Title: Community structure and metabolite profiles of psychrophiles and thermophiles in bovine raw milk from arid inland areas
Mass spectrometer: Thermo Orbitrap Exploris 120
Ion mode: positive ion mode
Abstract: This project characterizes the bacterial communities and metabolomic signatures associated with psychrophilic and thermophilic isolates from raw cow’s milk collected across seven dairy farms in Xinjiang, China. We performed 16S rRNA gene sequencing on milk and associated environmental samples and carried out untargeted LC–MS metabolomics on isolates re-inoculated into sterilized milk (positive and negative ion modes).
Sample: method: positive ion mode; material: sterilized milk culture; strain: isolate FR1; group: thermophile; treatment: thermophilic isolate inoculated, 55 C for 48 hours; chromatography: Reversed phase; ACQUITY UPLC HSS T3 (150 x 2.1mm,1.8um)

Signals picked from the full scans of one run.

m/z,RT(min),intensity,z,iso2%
835.618,6.86,3.4e5,-,-
847.421,6.86,2.2e5,-,-
113.017,6.86,2.1e5,-,-
621.903,6.86,1.9e5,-,-
352.750,6.86,1.5e5,-,-
363.197,6.86,4.9e5,2,-
397.384,6.86,3.7e5,-,-
733.520,6.86,3.2e5,-,-
458.324,6.86,2.9e5,-,-
947.596,6.86,2.2e5,-,-
741.443,6.86,2.2e5,-,-
205.196,6.86,1.5e5,-,-
469.315,6.86,1.2e5,-,-
692.467,6.87,3.9e5,-,-
560.050,6.87,3.4e5,-,-
574.726,6.87,2.9e5,-,-
850.825,6.87,2.2e5,-,-
355.228,6.87,2.1e5,-,-
781.764,6.87,2.0e5,-,-
262.181,6.87,2.0e5,-,-
607.934,6.87,2.0e5,-,-
646.615,6.87,1.9e5,-,-
343.212,6.87,1.8e5,-,-
256.264,6.87,7.4e5,-,-
618.924,6.87,6.5e5,-,-
463.279,6.87,5.2e5,2,-
648.435,6.87,4.9e5,-,-
616.948,6.87,4.7e5,-,-
526.342,6.87,3.5e5,-,-
653.390,6.87,2.4e5,-,-
718.535,6.87,2.1e5,-,-
595.159,6.87,2.0e5,-,-
354.411,6.87,2.0e5,-,-
700.495,6.87,1.9e5,-,-
503.355,6.87,1.8e5,-,-
702.539,6.87,1.8e5,-,-
545.709,6.87,1.8e5,-,-
735.998,6.88,3.6e5,2,-
100.510,6.88,3.5e5,-,-
441.265,6.88,3.3e5,-,-
641.629,6.88,3.1e5,-,-
636.486,6.88,2.2e5,-,-
274.275,6.88,2.2e5,-,-
697.416,6.88,2.0e5,-,-
449.810,6.88,2.0e5,-,-
844.013,6.88,1.7e5,-,-
604.408,6.88,5.9e5,1,-
619.398,6.88,3.7e5,-,-
139.988,6.88,2.7e5,-,-
433.258,6.88,2.2e5,-,-
561.702,6.88,2.1e5,-,-
662.503,6.88,1.8e5,-,-
158.154,6.88,1.7e5,-,-
411.364,6.88,1.7e5,-,-
760.223,6.88,1.7e5,-,-
616.447,6.89,6.2e5,1,-
720.467,6.89,5.7e5,-,-
713.983,6.89,4.3e5,-,-
734.021,6.89,2.9e5,-,-
816.652,6.89,2.5e5,-,-
846.818,6.89,2.1e5,-,-
624.093,6.89,2.1e5,-,-
647.460,6.89,2.0e5,-,-
437.196,6.89,1.4e5,-,-
619.427,6.89,4.8e5,-,-
565.337,6.89,4.2e5,-,-
349.275,6.89,3.8e5,-,-
609.363,6.89,3.7e5,-,-
472.328,6.89,3.3e5,-,-
850.224,6.89,3.2e5,-,-
576.378,6.89,3.0e5,-,-
620.404,6.89,2.5e5,-,-
385.334,6.89,2.0e5,-,-
547.027,6.89,2.0e5,-,-
423.275,6.89,1.7e5,-,-
560.383,6.90,7.4e5,-,-
499.373,6.90,5.7e5,-,-
521.310,6.90,5.3e5,-,-
477.284,6.90,5.2e5,-,-
516.355,6.90,5.1e5,-,-
597.415,6.90,4.4e5,-,-
711.508,6.90,3.9e5,2,-
367.247,6.90,3.3e5,-,-
795.545,6.90,2.8e5,-,-
622.107,6.90,2.5e5,-,-
689.201,6.90,1.9e5,-,-
431.280,6.90,1.9e5,-,-
855.505,6.90,1.8e5,-,-
496.474,6.90,1.7e5,-,-
424.453,6.90,1.6e5,-,-
540.449,6.90,1.6e5,-,-
864.218,6.90,1.2e5,-,-
100.397,6.90,4.0e5,-,-
621.402,6.90,3.8e5,-,-
226.160,6.90,3.7e5,-,-
861.832,6.90,2.4e5,-,-
355.071,6.90,2.2e5,-,-
615.142,6.90,2.0e5,-,-
170.118,6.90,2.0e5,-,-
409.202,6.90,1.8e5,-,-
